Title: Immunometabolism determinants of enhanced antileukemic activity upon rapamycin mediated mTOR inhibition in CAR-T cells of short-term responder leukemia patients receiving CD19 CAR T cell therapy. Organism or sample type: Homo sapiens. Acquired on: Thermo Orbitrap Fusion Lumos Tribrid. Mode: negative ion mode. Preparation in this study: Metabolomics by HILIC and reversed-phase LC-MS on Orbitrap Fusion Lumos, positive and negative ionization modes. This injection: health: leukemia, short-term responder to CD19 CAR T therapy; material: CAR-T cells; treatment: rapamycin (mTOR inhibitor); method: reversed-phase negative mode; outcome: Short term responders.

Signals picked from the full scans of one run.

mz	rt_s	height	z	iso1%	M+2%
389.8855	121	1.8e5	-	-	-
226.0123	121	1.4e5	-	-	-
244.9628	121	9.5e4	-	-	-
264.9260	121	8.6e4	-	-	-
292.8711	121	8.0e4	-	-	-
257.0779	121	7.8e4	-	-	-
252.9004	121	1.6e5	-	-	-
254.8972	121	1.0e5	-	-	-
210.9577	121	9.6e4	-	-	-
231.8849	122	2.1e5	-	-	-
241.9136	122	1.2e5	-	-	-
248.0541	122	1.2e5	-	-	-
180.0667	123	3.3e5	1	16	-
213.9186	123	1.7e5	-	-	-
233.8820	123	8.0e4	-	-	-
658.9865	124	2.3e5	1	25	-
617.9597	124	1.1e5	-	-	-
243.0622	124	1.1e5	-	-	-
587.0300	124	8.2e4	-	-	-
115.0036	124	7.7e4	-	-	-
118.9268	124	2.1e5	-	-	-
231.9317	124	1.8e5	1	15	-
209.9268	124	1.3e5	-	-	-
148.9188	124	8.0e4	-	-	-
146.9234	125	1.9e5	-	-	-
206.9727	125	1.1e5	-	-	-
137.8991	125	9.6e4	-	-	-
251.8222	125	8.1e4	-	-	-
261.8509	126	5.2e5	1	14	-
233.9309	126	3.7e5	-	-	-
135.9020	126	2.5e5	-	-	-
285.9085	126	2.4e5	-	-	-
633.1270	126	1.9e5	1	26	-
229.8743	126	1.8e5	-	-	-
309.8566	126	1.7e5	-	-	-
628.0567	126	1.7e5	-	-	-
170.9415	126	1.6e5	-	-	-
664.0568	126	1.3e5	1	47	-
342.8250	126	1.3e5	-	-	-
356.8306	126	1.2e5	-	-	-
329.8386	126	1.1e5	-	-	-
194.9244	126	1.1e5	-	-	-
350.8585	126	1.0e5	-	-	-
275.8796	126	1.0e5	-	-	-
184.9160	126	8.3e4	-	-	-
219.8626	126	7.7e4	-	-	-
307.8562	126	2.2e5	-	-	-
157.8631	126	1.6e5	-	-	-
180.8997	126	1.5e5	-	-	-
265.8509	126	9.6e4	-	-	-
199.8990	126	8.6e4	-	-	-
378.7785	126	8.5e4	-	-	-
352.8537	127	7.0e5	1	9	-
217.8655	127	5.1e5	-	-	-
173.9262	127	3.4e5	-	-	-
197.9024	127	2.6e5	-	-	-
420.8415	127	2.2e5	-	-	-
209.8338	127	2.2e5	-	-	-
127.8703	127	1.6e5	-	-	-
196.9410	127	1.4e5	-	-	-
257.9136	127	1.3e5	-	-	-
315.8640	127	1.3e5	-	-	-
172.9372	127	1.1e5	-	-	-
200.9332	127	9.7e4	-	-	-
188.9077	127	8.7e4	-	-	-
247.9626	127	8.3e4	-	-	-
199.9363	127	8.2e4	-	-	-
207.8368	127	6.6e5	-	-	-
197.8080	127	5.5e5	-	-	-
146.9386	127	5.0e5	-	-	-
174.9561	127	4.8e5	-	-	-
144.9235	127	4.5e5	-	-	-
195.8110	127	4.3e5	-	-	-
239.9030	127	3.9e5	-	-	-
129.9363	127	2.8e5	-	-	-
199.8050	127	2.5e5	-	-	-
125.8732	127	2.3e5	-	-	-
163.8975	127	1.9e5	-	-	-
566.0511	127	1.9e5	-	-	-
158.9786	127	1.5e5	-	-	-
101.9411	127	1.4e5	-	-	-
219.8455	127	1.3e5	-	-	-
197.9402	127	1.2e5	-	-	-
205.9358	127	1.1e5	-	-	-
162.8391	127	1.1e5	-	-	-
159.8601	127	1.1e5	-	-	-
102.9488	127	1.0e5	-	-	-
221.8425	127	8.4e4	-	-	-
114.9515	127	8.1e4	-	-	-
179.9363	127	8.1e4	-	-	-
136.9098	127	7.8e4	-	-	-
115.9207	128	5.0e5	1	8	-
100.9336	128	3.5e5	-	-	-
119.9075	128	1.5e5	-	-	-
188.0565	128	1.0e5	-	-	-
224.8613	128	8.5e4	-	-	-
132.8678	128	8.1e4	-	-	-
153.8686	129	1.2e5	-	-	-
155.8657	129	8.1e4	-	-	-
255.9381	130	4.4e5	-	-	-
333.9545	130	1.3e5	-	-	-
450.8822	130	8.7e4	-	-	-
382.8945	130	2.6e5	1	14	-
257.9351	130	1.5e5	-	-	-
305.9207	130	1.3e5	-	-	-
327.8686	130	8.8e4	-	-	-
288.9568	130	8.2e4	-	-	-
431.9827	130	7.4e4	-	-	-
189.0319	131	5.7e5	1	7	-
237.9720	131	2.6e5	-	-	-
315.9494	131	2.6e5	-	-	-
222.9695	131	1.9e5	-	-	-
204.9968	131	1.8e5	-	-	-
263.9715	131	1.6e5	-	-	-
189.0194	131	8.8e4	-	-	-
224.9651	131	8.0e4	-	-	-
210.9404	131	2.6e5	-	-	-
363.9953	131	2.2e5	-	-	-
271.9328	131	2.1e5	-	-	-
412.9355	131	1.8e5	1	17	-
391.9902	132	1.3e5	-	-	-
241.0033	133	3.1e5	-	-	-
370.0081	133	1.5e5	1	20	-
339.0786	133	1.4e5	-	-	-
279.8906	133	1.2e5	-	-	-
143.0264	133	8.5e4	-	-	-
243.9139	133	8.5e4	-	-	-
203.9669	133	7.0e5	-	-	-
228.9771	133	5.8e5	1	5	8
331.9845	133	5.7e5	1	9	31
287.0601	133	5.6e5	1	8	-
291.8919	133	5.4e5	1	15	-
260.9622	133	5.3e5	1	10	-
462.0237	133	4.8e5	1	23	-
294.0125	133	4.7e5	-	-	-
102.0276	133	4.5e5	-	-	-
318.9976	133	3.6e5	1	9	68
134.8946	133	3.2e5	-	-	-
593.0232	133	3.2e5	1	22	-
615.0053	133	2.7e5	1	42	9
327.0055	133	2.6e5	1	13	-
281.0431	133	2.4e5	-	-	-
409.1121	133	2.3e5	1	13	-
403.0951	133	2.3e5	1	14	-
301.0113	133	2.2e5	-	-	-
471.9791	133	2.1e5	1	22	73
421.0680	133	2.0e5	1	16	38
516.9764	133	2.0e5	1	21	-
479.9868	133	1.8e5	1	30	-
281.0520	133	1.6e5	-	-	-
415.9669	133	1.5e5	1	15	-
303.0259	133	1.5e5	-	-	-
309.0422	133	1.5e5	-	-	-
249.9034	133	1.2e5	-	-	-
261.9725	133	1.1e5	-	-	-
322.9934	133	1.0e5	-	-	-
435.9258	133	9.7e4	-	-	-
136.8917	133	9.5e4	-	-	-
327.0487	133	8.7e4	-	-	-
395.9329	133	7.6e4	-	-	-
304.0276	133	7.4e4	-	-	-
121.0495	134	6.7e5	1	4	109
285.8801	134	6.0e5	-	-	-
121.0513	134	3.0e5	1	10	15
295.0015	134	3.0e5	-	-	-
353.9665	134	2.4e5	1	11	30
264.0718	134	2.3e5	-	-	-
121.0526	134	2.2e5	-	-	-
219.0213	134	1.7e5	-	-	-
298.0118	134	1.4e5	-	-	-
267.0542	134	1.2e5	-	-	-
121.0342	134	1.0e5	-	-	-
202.9779	134	1.0e5	-	-	-
218.9747	134	1.0e5	-	-	-
506.9477	134	9.9e4	1	38	30
218.9484	134	9.0e4	-	-	-
292.0133	134	8.5e4	-	-	-
438.0463	134	7.6e4	-	-	-
386.9855	134	7.6e4	-	-	-
119.0322	135	2.4e5	-	-	-
121.0542	135	1.4e5	-	-	-
116.9331	135	7.8e4	-	-	-
176.9794	135	1.7e5	-	-	-
117.0193	136	4.4e5	-	-	-
291.9827	136	9.9e4	-	-	-
261.0530	136	8.4e4	-	-	-
179.0031	137	1.9e5	-	-	-
264.9603	137	7.9e4	-	-	-
255.8222	137	2.2e5	-	-	-
211.0139	137	2.2e5	-	-	-
320.0625	137	1.3e5	-	-	-
121.0395	137	1.3e5	-	-	-
116.9305	137	8.1e4	-	-	-
257.8193	138	2.2e5	-	-	-
450.8823	138	9.6e4	-	-	-
341.1327	138	7.0e5	1	12	4
363.1147	138	1.0e5	-	-	-
118.9268	141	1.8e5	-	-	-
119.9075	141	1.5e5	-	-	-
265.8509	141	9.6e4	-	-	-
